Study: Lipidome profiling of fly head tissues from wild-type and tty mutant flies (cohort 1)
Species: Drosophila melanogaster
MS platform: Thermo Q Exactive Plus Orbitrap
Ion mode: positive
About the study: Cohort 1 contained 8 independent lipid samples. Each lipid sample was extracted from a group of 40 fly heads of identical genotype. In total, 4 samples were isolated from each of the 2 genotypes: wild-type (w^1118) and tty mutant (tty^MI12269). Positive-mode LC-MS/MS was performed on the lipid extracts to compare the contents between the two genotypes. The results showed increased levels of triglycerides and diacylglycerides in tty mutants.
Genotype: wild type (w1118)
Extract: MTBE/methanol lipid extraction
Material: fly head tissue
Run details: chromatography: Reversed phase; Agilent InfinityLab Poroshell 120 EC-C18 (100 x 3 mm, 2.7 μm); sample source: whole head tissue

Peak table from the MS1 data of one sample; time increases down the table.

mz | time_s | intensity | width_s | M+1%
393.372 | 722 | 7.9e4 | 9 | -
420.295 | 722 | 6.3e4 | 11 | -
411.347 | 722 | 5.8e4 | 11 | -
826.461 | 722 | 1.2e5 | 15 | -
708.541 | 722 | 8.1e4 | 10 | -
814.558 | 722 | 7.7e4 | 8 | -
606.469 | 723 | 4.3e5 | 11 | -
770.496 | 723 | 2.3e5 | 9 | -
836.505 | 723 | 1.4e5 | 8 | -
364.369 | 723 | 9.9e4 | 8 | -
880.553 | 723 | 9.6e4 | 26 | -
356.352 | 723 | 7.3e4 | 34 | -
361.184 | 723 | 7.2e4 | 12 | -
700.491 | 723 | 5.6e5 | 13 | 39
312.326 | 723 | 5.0e5 | 10 | 26
454.425 | 723 | 2.1e5 | 10 | -
828.538 | 723 | 1.9e5 | 8 | -
368.321 | 723 | 1.7e5 | 10 | -
425.341 | 723 | 1.3e5 | 9 | -
724.512 | 723 | 1.0e5 | 10 | -
740.522 | 723 | 9.8e4 | 17 | 45
761.544 | 723 | 9.5e4 | 10 | -
585.488 | 723 | 8.2e4 | 13 | -
568.421 | 723 | 8.0e4 | 10 | -
620.428 | 723 | 6.4e4 | 8 | -
760.549 | 723 | 5.8e4 | 5 | -
814.523 | 724 | 4.1e5 | 13 | 55
552.197 | 724 | 3.5e5 | 9 | 40
664.518 | 724 | 2.4e5 | 9 | -
370.368 | 724 | 1.8e5 | 12 | -
800.528 | 724 | 1.8e5 | 11 | 58
636.460 | 724 | 1.4e5 | 12 | 51
374.399 | 724 | 1.0e5 | 8 | -
746.497 | 724 | 9.6e4 | 5 | -
355.320 | 724 | 9.0e4 | 25 | -
614.463 | 724 | 8.8e4 | 15 | -
620.880 | 724 | 6.9e4 | 5 | -
796.508 | 724 | 6.9e4 | 13 | -
760.476 | 724 | 6.3e4 | 10 | -
435.315 | 724 | 6.2e4 | 32 | -
324.217 | 724 | 6.2e4 | 7 | -
416.410 | 724 | 5.9e4 | 5 | -
568.538 | 724 | 5.8e4 | 5 | -
470.384 | 724 | 5.8e4 | 17 | -
428.373 | 724 | 5.8e4 | 17 | -
767.483 | 724 | 3.0e5 | 8 | -
821.517 | 724 | 3.0e5 | 11 | -
644.509 | 724 | 1.8e5 | 10 | -
402.394 | 724 | 1.4e5 | 11 | -
871.473 | 724 | 9.0e4 | 13 | -
837.509 | 724 | 7.2e4 | 7 | -
342.336 | 724 | 6.3e4 | 6 | -
575.494 | 725 | 5.2e5 | 15 | -
436.415 | 725 | 1.6e5 | 9 | 33
687.479 | 725 | 8.8e4 | 7 | -
464.431 | 725 | 6.7e4 | 6 | -
854.556 | 725 | 6.4e4 | 6 | -
630.411 | 725 | 6.0e4 | 4 | -
389.382 | 725 | 2.4e5 | 11 | -
843.499 | 725 | 1.0e5 | 7 | -
768.487 | 726 | 1.4e5 | 6 | -
838.544 | 726 | 5.7e5 | 11 | 53
647.491 | 726 | 1.5e5 | 9 | -
567.535 | 726 | 1.1e5 | 11 | -
371.352 | 727 | 6.7e5 | 12 | 26
331.225 | 727 | 4.8e5 | 9 | -
561.488 | 727 | 4.4e5 | 15 | -
405.300 | 727 | 4.0e5 | 17 | 27
746.498 | 727 | 2.6e5 | 13 | -
682.670 | 727 | 2.2e5 | 7 | 60
686.475 | 727 | 1.7e5 | 17 | -
822.521 | 727 | 1.4e5 | 14 | -
386.272 | 727 | 1.3e5 | 13 | -
486.355 | 727 | 1.3e5 | 30 | -
665.521 | 727 | 1.2e5 | 10 | -
836.557 | 727 | 1.1e5 | 15 | -
645.513 | 727 | 1.1e5 | 10 | -
412.386 | 727 | 8.1e4 | 12 | -
437.446 | 727 | 7.5e4 | 5 | -
704.653 | 727 | 7.3e4 | 7 | -
563.494 | 727 | 6.7e4 | 6 | -
368.264 | 727 | 6.4e4 | 43 | -
393.334 | 727 | 1.3e5 | 11 | -
612.163 | 727 | 1.1e5 | 8 | -
495.569 | 727 | 1.0e5 | 10 | -
446.250 | 727 | 8.0e4 | 23 | -
610.404 | 727 | 7.9e4 | 11 | -
613.164 | 727 | 7.1e4 | 4 | -
366.264 | 727 | 7.1e4 | 13 | -
662.645 | 728 | 6.7e4 | 2 | -
698.556 | 728 | 1.6e5 | 7 | 38
451.426 | 728 | 1.1e5 | 10 | -
439.462 | 728 | 7.9e4 | 9 | -
455.429 | 728 | 7.3e4 | 10 | -
425.446 | 729 | 4.2e5 | 10 | 29
562.491 | 729 | 1.8e5 | 17 | -
897.488 | 729 | 1.6e5 | 11 | 64
338.145 | 729 | 1.3e5 | 10 | -
890.574 | 729 | 1.3e5 | 5 | -
960.653 | 729 | 1.0e5 | 11 | 64
734.533 | 729 | 7.4e4 | 4 | -
756.562 | 729 | 5.9e4 | 5 | -
745.501 | 729 | 6.9e5 | 14 | -
523.472 | 729 | 4.0e5 | 17 | -
861.637 | 729 | 2.8e5 | 7 | -
904.590 | 729 | 2.8e5 | 11 | -
411.431 | 729 | 2.3e5 | 9 | 29
494.566 | 729 | 2.2e5 | 12 | -
779.526 | 729 | 1.9e5 | 19 | -
699.665 | 729 | 1.3e5 | 7 | -
569.361 | 729 | 1.3e5 | 12 | -
363.227 | 729 | 1.2e5 | 29 | -
460.436 | 729 | 1.0e5 | 17 | -
900.559 | 729 | 8.2e4 | 10 | -
812.505 | 729 | 7.5e4 | 10 | -
709.485 | 729 | 6.6e4 | 7 | -
679.500 | 730 | 1.6e5 | 10 | -
541.329 | 730 | 1.6e5 | 6 | -
662.520 | 730 | 9.5e4 | 11 | -
518.442 | 730 | 8.7e4 | 9 | -
648.495 | 730 | 8.2e4 | 13 | -
368.360 | 730 | 8.2e4 | 17 | -
649.660 | 730 | 7.9e4 | 5 | -
920.566 | 730 | 7.8e4 | 4 | -
652.457 | 730 | 6.0e4 | 5 | -
369.384 | 730 | 7.1e5 | 13 | 36
333.219 | 730 | 7.5e4 | 8 | -
686.520 | 730 | 7.4e4 | 8 | -
597.465 | 730 | 7.3e4 | 9 | -
1196.868 | 730 | 6.2e4 | 6 | -
863.545 | 731 | 1.1e5 | 11 | -
433.335 | 731 | 1.0e5 | 6 | -
788.427 | 731 | 9.6e4 | 3 | -
354.285 | 731 | 5.9e4 | 12 | -
678.686 | 731 | 3.2e5 | 9 | -
708.687 | 731 | 9.7e4 | 10 | -
778.523 | 732 | 5.7e5 | 17 | -
841.541 | 732 | 4.5e5 | 13 | -
831.499 | 732 | 4.2e5 | 12 | 54
764.534 | 732 | 3.5e5 | 13 | 35
860.633 | 732 | 3.1e5 | 9 | -
712.512 | 732 | 2.8e5 | 8 | -
318.248 | 732 | 2.6e5 | 10 | -
568.357 | 732 | 2.5e5 | 13 | -
805.937 | 732 | 2.3e5 | 6 | 87
880.572 | 732 | 2.2e5 | 11 | -
303.304 | 732 | 2.1e5 | 11 | -
397.415 | 732 | 2.1e5 | 12 | -
744.518 | 732 | 2.1e5 | 10 | -
756.517 | 732 | 1.8e5 | 15 | -
862.520 | 732 | 1.6e5 | 6 | -
708.481 | 732 | 1.5e5 | 13 | -
787.494 | 732 | 1.5e5 | 17 | -
774.564 | 732 | 1.4e5 | 7 | -
524.475 | 732 | 1.4e5 | 17 | -
396.395 | 732 | 1.3e5 | 10 | -
383.352 | 732 | 1.2e5 | 6 | -
608.484 | 732 | 1.1e5 | 12 | -
902.556 | 732 | 9.7e4 | 11 | -
857.565 | 732 | 9.7e4 | 11 | 65
342.308 | 732 | 8.2e4 | 18 | -
839.511 | 732 | 6.8e4 | 6 | -
393.371 | 732 | 6.7e4 | 9 | -
454.462 | 732 | 6.0e4 | 27 | -
790.523 | 732 | 6.1e5 | 11 | 49
540.326 | 732 | 3.5e5 | 10 | -
376.297 | 732 | 3.2e5 | 12 | 32
865.563 | 732 | 3.2e5 | 17 | -
746.533 | 732 | 2.2e5 | 15 | 46
695.485 | 732 | 1.4e5 | 8 | -
905.594 | 732 | 1.4e5 | 12 | -
791.562 | 732 | 1.2e5 | 6 | -
385.331 | 732 | 1.1e5 | 15 | -
456.405 | 732 | 1.0e5 | 10 | -
788.929 | 732 | 8.2e4 | 7 | -
854.538 | 732 | 7.1e4 | 7 | -
449.912 | 732 | 5.9e4 | 7 | -
385.406 | 733 | 1.9e5 | 3 | -
516.426 | 733 | 1.3e5 | 14 | -
647.476 | 733 | 1.3e5 | 6 | -
658.444 | 733 | 8.4e4 | 3 | -
545.281 | 733 | 7.5e4 | 7 | -
388.415 | 734 | 2.6e5 | 13 | 31
367.357 | 734 | 2.6e5 | 16 | -
525.306 | 734 | 2.3e5 | 9 | -
829.540 | 734 | 1.7e5 | 5 | -
838.507 | 734 | 1.6e5 | 13 | -
842.545 | 734 | 1.4e5 | 13 | -
797.516 | 734 | 1.4e5 | 11 | -
757.521 | 734 | 1.1e5 | 7 | -
751.532 | 734 | 1.0e5 | 7 | -
806.940 | 734 | 1.0e5 | 12 | -
354.344 | 734 | 7.1e4 | 8 | -
432.383 | 734 | 6.7e4 | 3 | -
746.504 | 734 | 2.2e5 | 9 | 75
787.926 | 734 | 1.4e5 | 8 | -
780.671 | 734 | 1.1e5 | 7 | -
862.640 | 734 | 8.6e4 | 10 | -
306.264 | 734 | 6.6e4 | 3 | -
730.501 | 734 | 6.5e4 | 7 | -
372.347 | 734 | 6.5e4 | 8 | -
589.510 | 734 | 6.2e4 | 4 | -
556.421 | 734 | 5.8e4 | 6 | -
864.559 | 735 | 7.1e5 | 24 | -
726.507 | 735 | 7.0e5 | 12 | -
736.476 | 735 | 1.9e5 | 13 | -
377.320 | 735 | 1.5e5 | 19 | 38
863.524 | 735 | 9.9e4 | 7 | -
885.596 | 735 | 9.5e4 | 15 | -
353.174 | 735 | 7.6e4 | 11 | -
385.387 | 735 | 6.6e4 | 7 | -
665.495 | 735 | 6.0e5 | 10 | -
744.562 | 735 | 4.7e5 | 10 | -
698.473 | 735 | 3.0e5 | 11 | 44
607.481 | 735 | 2.9e5 | 11 | -
847.533 | 735 | 2.7e5 | 14 | 56
447.347 | 735 | 1.9e5 | 9 | -
465.319 | 735 | 1.9e5 | 11 | -
750.528 | 735 | 1.9e5 | 10 | -
878.966 | 735 | 1.4e5 | 7 | 58
713.516 | 735 | 1.2e5 | 11 | -
800.580 | 735 | 1.1e5 | 31 | -
650.005 | 735 | 9.0e4 | 12 | -
674.520 | 735 | 7.8e4 | 12 | -
462.430 | 735 | 6.6e4 | 8 | -
395.331 | 736 | 3.3e5 | 20 | -
794.503 | 736 | 1.3e5 | 11 | -
980.998 | 736 | 8.9e4 | 4 | -
413.341 | 736 | 7.9e4 | 8 | -
323.322 | 736 | 6.3e4 | 8 | -
869.514 | 736 | 6.2e4 | 6 | -
808.513 | 736 | 2.5e5 | 8 | -
588.507 | 736 | 1.5e5 | 17 | -
544.457 | 736 | 1.4e5 | 19 | -
480.441 | 736 | 1.3e5 | 15 | -
351.325 | 736 | 7.5e4 | 10 | -
496.399 | 736 | 7.5e4 | 5 | -
733.501 | 736 | 6.7e4 | 3 | -
712.491 | 737 | 2.6e5 | 14 | -
814.542 | 737 | 2.1e5 | 12 | 61
817.577 | 737 | 1.7e5 | 15 | -
666.497 | 737 | 1.2e5 | 11 | -
663.479 | 737 | 1.2e5 | 9 | -
885.632 | 737 | 9.2e4 | 13 | -
351.362 | 737 | 7.8e4 | 23 | -
417.300 | 737 | 7.8e4 | 12 | -
745.565 | 737 | 1.9e5 | 10 | 50
383.315 | 737 | 1.7e5 | 14 | -
448.350 | 737 | 9.7e4 | 10 | -
737.479 | 737 | 9.3e4 | 19 | -
358.331 | 737 | 9.2e4 | 8 | -
552.497 | 737 | 8.9e4 | 17 | -
745.520 | 737 | 8.2e4 | 12 | -
621.974 | 737 | 7.6e4 | 20 | -
399.178 | 737 | 6.7e4 | 8 | -
635.447 | 738 | 4.6e5 | 14 | -
727.510 | 738 | 3.7e5 | 11 | 27
488.394 | 738 | 2.7e5 | 12 | 39
565.911 | 738 | 2.3e5 | 146 | -
473.403 | 738 | 2.0e5 | 12 | -
484.400 | 738 | 1.7e5 | 11 | -
462.369 | 738 | 1.5e5 | 11 | -
799.559 | 738 | 1.3e5 | 13 | -
822.467 | 738 | 1.2e5 | 11 | -
879.467 | 738 | 1.1e5 | 8 | -
361.184 | 738 | 8.3e4 | 13 | -
477.355 | 738 | 8.0e4 | 5 | -
760.548 | 738 | 7.2e4 | 4 | -
311.258 | 738 | 7.0e4 | 19 | -
743.483 | 738 | 4.0e5 | 8 | 37
793.498 | 738 | 3.2e5 | 10 | -
816.574 | 738 | 3.2e5 | 13 | -
651.507 | 738 | 2.7e5 | 10 | -
713.494 | 738 | 1.6e5 | 9 | -
725.492 | 738 | 1.5e5 | 9 | -
384.383 | 738 | 1.4e5 | 13 | -
616.176 | 738 | 8.4e4 | 17 | -
368.264 | 738 | 7.2e4 | 6 | -
885.367 | 738 | 7.1e4 | 6 | -
498.452 | 738 | 6.9e4 | 3 | -
342.336 | 738 | 6.9e4 | 6 | -
827.589 | 739 | 6.1e4 | 5 | -
722.506 | 739 | 5.7e5 | 10 | 21
551.494 | 739 | 5.2e5 | 17 | -
587.503 | 739 | 4.4e5 | 13 | -
537.488 | 739 | 2.6e5 | 17 | -
646.526 | 739 | 1.7e5 | 9 | 48
1011.638 | 739 | 1.6e5 | 12 | 78
745.437 | 739 | 1.6e5 | 10 | 65
425.362 | 739 | 1.3e5 | 13 | -
723.919 | 739 | 1.2e5 | 12 | 68
742.539 | 739 | 1.0e5 | 15 | 52
449.912 | 739 | 8.4e4 | 4 | -
455.373 | 739 | 8.2e4 | 8 | -
802.559 | 739 | 7.9e4 | 6 | -
686.387 | 740 | 1.4e5 | 8 | 98
381.373 | 740 | 1.3e5 | 23 | -
500.431 | 740 | 1.2e5 | 12 | -
724.682 | 740 | 1.1e5 | 5 | -
839.524 | 740 | 1.1e5 | 8 | -
774.520 | 740 | 1.0e5 | 4 | -
733.521 | 740 | 8.4e4 | 10 | -
343.320 | 740 | 8.1e4 | 8 | -
799.531 | 740 | 7.5e4 | 15 | -
387.347 | 740 | 5.5e5 | 11 | 25
744.433 | 740 | 3.6e5 | 8 | 75
736.502 | 740 | 2.5e5 | 11 | -
705.400 | 740 | 1.4e5 | 5 | -
437.362 | 740 | 1.2e5 | 8 | -
442.301 | 740 | 1.1e5 | 23 | -
636.450 | 740 | 9.7e4 | 12 | -
800.562 | 740 | 8.4e4 | 5 | -
890.575 | 740 | 6.8e4 | 10 | -
310.310 | 740 | 6.6e4 | 11 | -
432.405 | 741 | 1.9e5 | 8 | -
460.399 | 741 | 1.9e5 | 10 | -
370.339 | 741 | 4.7e5 | 11 | -
444.355 | 741 | 4.1e5 | 19 | -
724.489 | 741 | 3.6e5 | 8 | -
766.560 | 741 | 3.0e5 | 8 | 56
773.515 | 741 | 2.8e5 | 17 | -
705.515 | 741 | 2.6e5 | 12 | -
776.544 | 741 | 2.3e5 | 11 | -
838.521 | 741 | 2.3e5 | 8 | -
409.329 | 741 | 1.8e5 | 10 | -
782.533 | 741 | 1.8e5 | 7 | 49
530.442 | 741 | 1.2e5 | 16 | -
406.380 | 741 | 8.9e4 | 7 | -
812.491 | 741 | 7.4e4 | 11 | -
409.404 | 741 | 7.2e4 | 5 | -
709.459 | 741 | 6.5e4 | 9 | -
704.397 | 742 | 3.8e5 | 11 | 95
538.483 | 742 | 3.7e5 | 13 | 30
441.297 | 742 | 3.4e5 | 18 | -
622.444 | 742 | 3.0e5 | 8 | -
772.548 | 742 | 2.7e5 | 16 | -
798.943 | 742 | 2.5e5 | 13 | -
922.638 | 742 | 1.2e5 | 9 | -
618.486 | 742 | 1.1e5 | 11 | -
726.422 | 742 | 1.0e5 | 7 | -
874.492 | 742 | 8.2e4 | 5 | -
477.369 | 742 | 7.8e4 | 5 | -
879.497 | 742 | 6.9e4 | 4 | -
500.467 | 742 | 6.9e4 | 12 | -
335.331 | 742 | 6.4e4 | 5 | -
547.520 | 742 | 5.8e4 | 7 | -
690.552 | 742 | 3.4e5 | 8 | -
619.480 | 742 | 2.3e5 | 11 | 52
642.437 | 742 | 1.6e5 | 9 | -
574.433 | 742 | 1.2e5 | 9 | -
684.460 | 742 | 1.2e5 | 10 | -
388.212 | 742 | 1.0e5 | 23 | -
316.321 | 742 | 8.1e4 | 12 | -
383.331 | 742 | 6.8e4 | 4 | -
724.924 | 742 | 6.5e4 | 6 | -
396.334 | 743 | 1.2e5 | 12 | -
668.509 | 743 | 1.1e5 | 14 | -
425.341 | 743 | 8.1e4 | 13 | -
730.501 | 743 | 6.4e4 | 6 | -
797.939 | 743 | 6.0e5 | 11 | 86
649.491 | 743 | 5.4e5 | 11 | 38
405.377 | 743 | 4.4e5 | 10 | -
359.352 | 743 | 2.7e5 | 9 | -
554.342 | 743 | 1.3e5 | 12 | -
623.448 | 743 | 1.2e5 | 7 | -
862.599 | 743 | 8.5e4 | 7 | -
445.359 | 743 | 7.3e4 | 11 | -
573.430 | 744 | 3.4e5 | 8 | -
465.377 | 744 | 2.7e5 | 16 | -
732.518 | 744 | 2.0e5 | 13 | -
524.407 | 744 | 1.9e5 | 9 | -
376.378 | 744 | 1.9e5 | 10 | -
828.537 | 744 | 8.2e4 | 4 | -
468.441 | 744 | 7.3e4 | 13 | -
770.533 | 744 | 7.1e4 | 12 | -
337.346 | 744 | 7.1e4 | 4 | -
422.326 | 744 | 6.3e4 | 4 | -
777.547 | 744 | 1.3e5 | 11 | -
936.653 | 744 | 1.0e5 | 10 | -
799.444 | 744 | 9.2e4 | 13 | -
726.528 | 744 | 8.8e4 | 11 | -
490.462 | 744 | 8.5e4 | 11 | -
691.555 | 745 | 1.6e5 | 7 | -
462.430 | 745 | 1.4e5 | 8 | -
830.575 | 745 | 1.0e5 | 4 | -
591.947 | 745 | 8.6e4 | 21 | -
772.512 | 745 | 6.3e5 | 17 | -
613.470 | 745 | 1.5e5 | 9 | -
773.552 | 745 | 1.3e5 | 11 | -
542.442 | 745 | 8.6e4 | 19 | -
402.358 | 745 | 7.7e4 | 7 | -
858.622 | 745 | 7.6e4 | 6 | -
762.492 | 746 | 6.2e5 | 16 | 42
563.503 | 746 | 5.5e5 | 13 | -
752.523 | 746 | 4.8e5 | 13 | 48
840.559 | 746 | 4.7e5 | 8 | 50
823.533 | 746 | 2.6e5 | 11 | -
859.579 | 746 | 1.3e5 | 5 | 56
395.352 | 746 | 1.3e5 | 10 | -
847.603 | 746 | 1.1e5 | 8 | -
